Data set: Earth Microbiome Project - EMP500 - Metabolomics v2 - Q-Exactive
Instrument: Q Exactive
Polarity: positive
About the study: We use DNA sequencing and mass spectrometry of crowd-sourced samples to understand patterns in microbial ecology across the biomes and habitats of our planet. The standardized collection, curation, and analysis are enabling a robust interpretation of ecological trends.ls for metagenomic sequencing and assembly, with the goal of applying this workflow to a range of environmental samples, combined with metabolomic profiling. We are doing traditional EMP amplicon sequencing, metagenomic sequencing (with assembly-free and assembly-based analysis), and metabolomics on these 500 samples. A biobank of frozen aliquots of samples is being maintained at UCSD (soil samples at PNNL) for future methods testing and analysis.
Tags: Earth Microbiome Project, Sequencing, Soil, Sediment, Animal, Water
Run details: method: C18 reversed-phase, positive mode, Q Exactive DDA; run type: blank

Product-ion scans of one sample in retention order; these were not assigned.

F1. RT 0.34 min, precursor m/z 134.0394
> (120.024,1.00)
> (111.023,0.64)
> (97.008,0.47)
> (134.039,0.36)
> (92.900,0.20)
> (102.013,0.06)
> (86.096,0.06)
> (115.965,0.06)
> (78.997,0.06)
> (93.013,0.05)
> (101.950,0.04)
> (74.938,0.04)
> (92.948,0.04)
> (74.931,0.03)
> (119.960,0.03)
> (116.107,0.03)
> (125.999,0.02)

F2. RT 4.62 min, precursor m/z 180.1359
> (56.965,1.00)
> (116.002,0.48)
> (134.013,0.34)
> (97.991,0.32)
> (113.964,0.11)
> (131.975,0.08)
> (174.982,0.06)

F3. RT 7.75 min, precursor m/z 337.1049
> (337.105,1.00)
> (64.978,0.72)
> (200.951,0.11)
> (308.235,0.05)
> (155.091,0.05)
> (134.914,0.04)

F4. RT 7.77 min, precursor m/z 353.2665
> (353.267,1.00)
> (90.977,0.22)
> (80.948,0.18)
> (158.965,0.08)
> (238.938,0.07)
> (128.988,0.06)
> (338.303,0.06)
> (261.768,0.06)

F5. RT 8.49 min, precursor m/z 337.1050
> (64.978,1.00)
> (337.105,0.91)
> (200.952,0.13)
> (90.976,0.05)
> (304.372,0.05)
> (279.239,0.05)
> (183.781,0.05)
> (70.909,0.04)
> (61.965,0.04)
> (66.930,0.04)

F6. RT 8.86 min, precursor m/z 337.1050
> (64.978,1.00)
> (337.105,0.79)
> (200.953,0.12)
> (162.982,0.05)
> (131.070,0.04)
> (96.930,0.04)

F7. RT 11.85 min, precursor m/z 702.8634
> (226.952,1.00)
> (158.964,0.56)
> (90.977,0.44)
> (362.926,0.14)
> (294.938,0.06)
> (430.917,0.02)
> (399.435,0.02)
> (510.005,0.02)
> (440.879,0.02)
> (153.034,0.01)
> (134.832,0.01)

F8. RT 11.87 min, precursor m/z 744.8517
> (200.952,1.00)
> (64.978,0.48)
> (336.927,0.38)
> (404.913,0.11)
> (637.953,0.05)
> (403.081,0.04)
> (126.041,0.04)

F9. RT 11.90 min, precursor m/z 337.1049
> (64.978,1.00)
> (337.105,0.20)
> (200.952,0.15)
> (90.977,0.02)
> (158.964,0.02)
> (127.849,0.01)
> (57.030,0.01)

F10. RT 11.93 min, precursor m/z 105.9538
> (97.008,1.00)
> (64.928,0.70)
> (78.997,0.14)
> (99.003,0.11)
> (60.987,0.04)
> (100.999,0.01)

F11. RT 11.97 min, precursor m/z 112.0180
> (89.002,1.00)
> (70.942,0.58)
> (98.007,0.51)
> (88.952,0.31)
> (106.963,0.07)
> (88.004,0.06)
> (97.010,0.03)
> (79.997,0.03)
> (107.012,0.02)
> (59.931,0.02)

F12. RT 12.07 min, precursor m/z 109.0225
> (67.935,1.00)
> (86.007,0.80)
> (77.001,0.10)
> (95.012,0.08)
> (85.946,0.06)
> (72.937,0.05)
> (90.948,0.04)
> (103.956,0.04)
> (68.943,0.03)
> (88.952,0.02)
> (51.941,0.02)
> (70.942,0.02)
> (106.963,0.01)
> (87.004,0.01)
